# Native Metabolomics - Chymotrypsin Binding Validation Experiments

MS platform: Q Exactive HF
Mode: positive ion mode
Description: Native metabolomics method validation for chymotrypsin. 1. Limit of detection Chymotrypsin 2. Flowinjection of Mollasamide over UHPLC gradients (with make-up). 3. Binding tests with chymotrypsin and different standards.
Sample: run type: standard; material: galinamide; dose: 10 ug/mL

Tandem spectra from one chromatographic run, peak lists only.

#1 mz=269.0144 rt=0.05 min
69.9170=0.20, 73.0469=0.77, 91.0576=0.59,
130.8914=0.22, 192.8582=0.22, 222.0258=0.21,
231.0009=0.22, 250.2491=0.23, 254.9595=0.50,
266.9954=1.00

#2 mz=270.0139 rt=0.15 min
57.7474=0.79, 79.2704=0.97, 92.0912=0.78,
98.3721=0.92, 136.1319=0.80, 166.4396=1.00

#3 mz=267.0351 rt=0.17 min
61.9526=0.06, 73.0474=1.00, 91.0578=0.96,
192.9821=0.07, 225.0438=0.06, 227.0212=0.14,
229.0015=0.41, 240.9478=0.06, 248.9884=0.07,
250.9680=0.07, 251.0046=0.10, 252.9826=0.23,
265.0190=0.27, 267.0346=0.26

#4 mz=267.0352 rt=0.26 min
73.0474=0.95, 91.0578=1.00, 225.0428=0.09,
227.0218=0.12, 229.0010=0.42, 240.9468=0.11,
247.0114=0.06, 250.9693=0.08, 251.0033=0.09,
252.9547=0.05, 252.9830=0.28, 253.9534=0.04,
265.0201=0.23, 267.0350=0.25

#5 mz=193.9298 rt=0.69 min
58.0659=0.03, 72.9377=0.11, 113.9639=0.26,
131.9744=0.17, 135.0442=0.13, 139.9824=0.03,
141.9702=0.09, 149.0598=0.04, 170.9140=0.38,
170.9735=0.09, 170.9974=0.07, 188.9245=1.00,
193.9298=0.58

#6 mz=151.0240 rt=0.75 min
95.0861=0.33, 105.0694=0.23, 108.8531=0.19,
109.0651=0.32, 125.9930=0.21, 151.0238=1.00

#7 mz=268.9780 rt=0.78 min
52.9867=0.02, 77.0397=0.02, 266.9993=0.03,
268.9779=1.00

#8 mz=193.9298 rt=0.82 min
58.0656=0.04, 72.9377=0.07, 113.9637=0.23,
125.8849=0.04, 131.9740=0.12, 135.0443=0.18,
141.9702=0.07, 147.9583=0.03, 149.0591=0.07,
170.9138=0.42, 170.9726=0.10, 170.9966=0.11,
188.9244=1.00, 193.9301=0.50

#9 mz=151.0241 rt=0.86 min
91.0579=0.32, 95.0858=0.34, 98.0726=0.18,
100.0250=0.32, 109.0648=0.29, 128.0195=0.41,
151.0236=1.00

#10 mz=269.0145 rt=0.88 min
67.2424=0.66, 81.9870=0.69, 139.7115=0.64,
266.9984=1.00

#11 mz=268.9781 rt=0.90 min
103.1061=0.02, 224.2571=0.03, 268.9781=1.00

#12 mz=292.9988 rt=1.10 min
61.0113=0.78, 101.0601=0.07, 149.0237=0.04,
172.9532=0.03, 172.9926=0.44, 214.9860=0.03,
221.9338=0.02, 232.9549=0.05, 232.9956=1.00

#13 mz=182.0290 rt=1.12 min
61.0113=0.04, 79.0217=0.03, 80.9455=0.08,
90.9480=0.04, 98.9558=0.02, 116.9665=0.16,
118.9251=0.04, 130.9819=0.17, 136.9354=0.03,
144.9610=0.02, 144.9975=0.10, 156.9975=0.06,
159.0131=1.00, 175.0077=0.04

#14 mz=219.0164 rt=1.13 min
61.0113=0.07, 80.9455=0.05, 98.9560=0.02,
116.9664=0.12, 130.9819=0.20, 131.9536=0.02,
144.9974=0.21, 156.9981=0.04, 157.0122=0.03,
159.0135=1.00, 172.9748=0.03, 176.9695=0.04,
205.0003=0.02, 219.0152=0.13

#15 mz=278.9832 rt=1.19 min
54.0245=0.04, 59.0499=0.04, 61.0112=0.87,
73.0252=0.04, 86.9587=0.04, 158.9766=0.35,
218.9798=1.00

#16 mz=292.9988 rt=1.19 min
52.0203=0.03, 61.0113=0.71, 101.0600=0.08,
152.9886=0.04, 160.1328=0.05, 172.9923=0.53,
177.8083=0.03, 224.2561=0.05, 227.8901=0.04,
232.9556=0.04, 232.9956=1.00

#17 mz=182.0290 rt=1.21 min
79.0216=0.02, 80.9455=0.07, 98.9559=0.03,
116.9664=0.16, 130.9819=0.18, 131.9534=0.03,
144.0013=0.03, 144.9612=0.02, 144.9975=0.12,
154.9817=0.02, 156.9975=0.07, 159.0131=1.00,
168.0134=0.02, 175.0079=0.03

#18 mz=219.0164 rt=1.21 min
61.0113=0.06, 80.9456=0.05, 98.9558=0.02,
116.9665=0.11, 130.9819=0.20, 144.9975=0.20,
156.9972=0.04, 157.0112=0.02, 159.0135=1.00,
172.9739=0.02, 176.9697=0.04, 203.1430=0.03,
205.0000=0.02, 219.0157=0.11

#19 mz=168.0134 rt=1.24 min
79.0218=0.09, 80.9457=0.02, 90.9479=0.03,
112.9718=0.03, 116.9095=0.05, 116.9665=0.09,
129.9860=0.03, 130.9819=0.60, 134.9199=0.18,
142.9818=0.03, 144.0016=0.06, 144.9974=1.00,
152.9304=0.12, 168.0129=0.02

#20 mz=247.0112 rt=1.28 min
61.0111=0.14, 130.9820=0.09, 144.9975=0.80,
168.9165=0.07, 168.9969=0.08, 172.9924=0.06,
176.9696=0.05, 186.9275=0.21, 187.0078=1.00,
190.9850=0.09, 205.0005=0.18, 217.2260=0.25,
226.8929=0.12, 232.9953=0.08

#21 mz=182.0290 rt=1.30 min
80.9456=0.08, 98.9558=0.03, 116.9664=0.16,
130.9819=0.21, 131.9535=0.03, 144.0015=0.04,
144.9611=0.02, 144.9975=0.13, 154.9820=0.02,
156.9977=0.08, 159.0131=1.00, 159.9846=0.02,
175.0078=0.04, 182.0294=0.02

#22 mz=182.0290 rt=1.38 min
80.9455=0.07, 98.9558=0.03, 116.9665=0.26,
129.9857=0.02, 130.9819=0.21, 131.9533=0.03,
139.9822=0.13, 142.9819=0.02, 144.0012=0.08,
144.9974=0.13, 156.9972=0.09, 158.9764=0.03,
159.0131=1.00, 175.0080=0.04

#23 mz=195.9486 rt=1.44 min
55.9351=0.22, 61.0113=0.24, 72.9378=0.14,
79.0218=0.17, 90.9483=0.40, 105.9174=0.23,
116.9661=0.17, 118.9250=0.44, 130.9819=1.00,
136.9354=0.27, 153.9976=0.17, 156.9977=0.16,
171.0130=0.60, 172.9921=0.22

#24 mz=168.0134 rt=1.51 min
79.0216=0.06, 80.9460=0.04, 116.9097=0.03,
116.9664=0.16, 129.9859=0.06, 130.9819=0.70,
134.9199=0.10, 139.9829=0.04, 142.9819=0.04,
144.9974=1.00, 152.9303=0.07, 153.9984=0.04,
162.9901=0.04, 168.0136=0.03

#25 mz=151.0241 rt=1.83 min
56.9213=0.02, 61.0113=0.16, 72.9375=0.04,
73.0474=0.62, 90.9479=0.03, 91.0579=1.00,
93.0373=0.02, 114.0734=0.02, 117.9670=0.02,
120.9408=0.03, 123.0809=0.02, 136.0373=0.03,
138.9516=0.03, 151.0242=0.08

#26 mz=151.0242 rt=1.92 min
61.0113=0.13, 72.9376=0.04, 73.0474=0.58,
90.9482=0.04, 91.0579=1.00, 95.0857=0.02,
109.0654=0.03, 114.0738=0.05, 117.9665=0.03,
120.9406=0.05, 135.9278=0.03, 136.0376=0.04,
138.9514=0.03, 151.0246=0.10

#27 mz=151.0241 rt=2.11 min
58.0261=0.03, 61.0112=0.11, 73.0474=0.63,
81.0705=0.03, 91.0579=1.00, 93.0370=0.04,
95.0859=0.05, 109.0653=0.05, 114.0735=0.04,
138.9516=0.04, 151.0244=0.13

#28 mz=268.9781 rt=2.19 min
53.9369=0.03, 224.2428=0.04, 245.8865=0.03,
268.9780=1.00

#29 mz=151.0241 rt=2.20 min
61.0113=0.11, 72.9379=0.04, 73.0474=0.57,
91.0579=1.00, 95.0859=0.04, 109.0649=0.07,
117.9662=0.05, 138.9514=0.03, 151.0242=0.18

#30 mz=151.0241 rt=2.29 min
57.8885=0.04, 61.0112=0.12, 68.0268=0.03,
72.9373=0.05, 73.0474=0.60, 91.0579=1.00,
95.0858=0.04, 117.9666=0.04, 118.9641=0.04,
123.0800=0.04, 151.0241=0.20

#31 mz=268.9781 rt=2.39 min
96.8926=0.03, 138.1704=0.03, 224.2363=0.04,
268.9779=1.00

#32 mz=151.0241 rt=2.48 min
57.9165=0.04, 61.0114=0.12, 73.0474=0.56,
91.0578=1.00, 95.0856=0.05, 106.9587=0.04,
109.0649=0.08, 109.9033=0.06, 123.0813=0.06,
151.0242=0.28

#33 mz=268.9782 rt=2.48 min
57.0229=0.03, 71.9067=0.02, 82.1100=0.03,
224.2476=0.03, 266.9977=0.04, 268.9780=1.00

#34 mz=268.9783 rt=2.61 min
53.9165=0.02, 224.2347=0.03, 241.9720=0.02,
245.8854=0.03, 266.9962=0.03, 268.9781=1.00

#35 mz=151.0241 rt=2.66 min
61.0113=0.11, 72.9378=0.07, 73.0473=0.74,
90.9481=0.06, 91.0578=1.00, 95.0858=0.06,
117.9665=0.10, 151.0239=0.29

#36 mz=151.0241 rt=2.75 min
61.0112=0.09, 73.0474=0.77, 75.0270=0.10,
78.1031=0.07, 91.0579=1.00, 117.9665=0.09,
122.9420=0.07, 131.9530=0.10, 151.0242=0.40

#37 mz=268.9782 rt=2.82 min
172.9275=0.03, 245.8850=0.06, 266.9983=0.03,
268.9781=1.00

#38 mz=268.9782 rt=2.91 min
125.1652=0.03, 149.9955=0.03, 180.9493=0.03,
245.8853=0.03, 268.9780=1.00

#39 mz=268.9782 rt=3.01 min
54.0745=0.03, 63.0757=0.03, 266.9994=0.04,
268.9782=1.00

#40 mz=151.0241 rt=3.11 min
61.0112=0.14, 73.0473=0.70, 91.0580=1.00,
109.0650=0.13, 117.9662=0.11, 125.9261=0.09,
151.0240=0.43

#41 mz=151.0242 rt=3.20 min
61.0114=0.11, 73.0474=0.54, 91.0579=1.00,
123.0814=0.11, 151.0241=0.50

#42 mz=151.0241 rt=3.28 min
61.0111=0.10, 73.0475=0.53, 91.0579=1.00,
123.0812=0.10, 140.1363=0.09, 151.0242=0.44

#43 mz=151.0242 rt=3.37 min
73.0474=0.68, 81.0706=0.12, 91.0580=1.00,
91.0931=0.12, 105.0711=0.12, 109.0652=0.15,
117.9665=0.23, 151.0247=0.44

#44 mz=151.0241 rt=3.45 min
61.0114=0.12, 72.9374=0.13, 73.0473=0.63,
91.0580=1.00, 116.9671=0.12, 117.9664=0.20,
123.0804=0.15, 151.0241=0.54

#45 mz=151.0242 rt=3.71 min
57.9854=0.15, 61.0113=0.22, 72.9377=0.18,
73.0475=0.57, 91.0579=1.00, 95.0863=0.16,
117.9668=0.19, 123.0808=0.19, 151.0244=0.71

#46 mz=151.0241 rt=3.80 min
52.9425=0.15, 61.0112=0.18, 62.8857=0.13,
73.0474=0.58, 77.0663=0.15, 91.0577=1.00,
109.0645=0.23, 116.9666=0.19, 117.9658=0.17,
123.0810=0.17, 128.0192=0.31, 151.0246=0.79

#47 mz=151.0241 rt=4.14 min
61.0113=0.30, 73.0471=0.59, 81.0025=0.21,
91.0581=1.00, 109.0653=0.21, 128.0192=0.41,
151.0239=0.93

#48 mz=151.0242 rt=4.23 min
55.0652=0.17, 61.0114=0.33, 67.0545=0.17,
73.0474=0.61, 81.0705=0.17, 91.0577=0.64,
100.0251=0.31, 105.0039=0.17, 109.0648=0.22,
109.1004=0.20, 117.9664=0.29, 128.0190=0.48,
128.1590=0.18, 151.0242=1.00

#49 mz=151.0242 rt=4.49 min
73.0473=0.47, 91.0577=0.50, 95.0863=0.22,
101.8749=0.16, 107.0856=0.21, 117.9667=0.36,
141.1268=0.17, 151.0241=1.00

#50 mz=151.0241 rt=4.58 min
73.0475=0.66, 81.9458=0.22, 82.9836=0.20,
91.0577=0.66, 95.0857=0.28, 97.0955=0.21,
100.0239=0.25, 115.9599=0.29, 117.9665=0.41,
146.0305=0.31, 151.0244=1.00

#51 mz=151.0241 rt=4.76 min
73.0474=0.41, 75.0268=0.28, 81.0707=0.21,
86.9934=0.25, 90.9820=0.19, 91.0579=0.72,
116.9667=0.26, 123.0803=0.25, 125.1283=0.21,
128.0194=0.46, 151.0244=1.00

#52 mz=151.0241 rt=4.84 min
73.0477=0.43, 81.0706=0.21, 86.9927=0.22,
91.0577=0.77, 93.0541=0.22, 99.9573=0.21,
100.0246=0.45, 109.0651=0.43, 128.0191=0.66,
151.0242=1.00

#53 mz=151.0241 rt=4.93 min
53.9353=0.24, 73.0474=0.36, 81.0700=0.31,
91.0578=0.64, 100.0248=0.32, 116.9666=0.37,
117.9659=0.30, 123.0809=0.30, 128.0193=0.54,
151.0241=1.00

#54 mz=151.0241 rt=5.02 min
73.0473=0.53, 91.0576=0.57, 100.0247=0.27,
111.1527=0.22, 128.0193=0.44, 140.9812=0.19,
151.0241=1.00

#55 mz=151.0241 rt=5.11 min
73.0474=0.66, 91.0579=0.75, 100.0245=0.37,
117.9660=0.27, 128.0196=0.45, 151.0242=1.00

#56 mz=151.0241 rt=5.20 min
73.0472=0.41, 86.9928=0.36, 91.0579=0.54,
100.0249=0.28, 109.0649=0.50, 115.9564=0.31,
128.0198=0.57, 146.0304=0.38, 151.0249=1.00

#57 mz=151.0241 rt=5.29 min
73.0475=0.48, 81.0700=0.31, 91.0578=0.68,
95.0857=0.25, 117.9660=0.51, 128.0194=0.72,
151.0245=1.00

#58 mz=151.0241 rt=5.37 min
73.0473=0.53, 81.0706=0.25, 86.9928=0.31,
91.0577=0.68, 95.0860=0.29, 100.0162=0.22,
100.0242=0.46, 109.0658=0.26, 117.9657=0.38,
128.0195=0.52, 137.1190=0.22, 151.0241=1.00

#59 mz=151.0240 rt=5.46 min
73.0471=0.55, 80.9451=0.26, 81.0702=0.34,
91.0576=0.60, 100.0247=0.46, 105.0702=0.30,
109.0650=0.32, 117.9665=0.24, 128.0190=0.74,
146.0291=0.33, 151.0243=1.00

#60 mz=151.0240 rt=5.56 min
61.0114=0.22, 73.0473=0.41, 91.0578=0.80,
100.0247=0.42, 116.9661=0.25, 117.9662=0.36,
128.0198=0.60, 140.9815=0.28, 148.8862=0.26,
151.0245=1.00
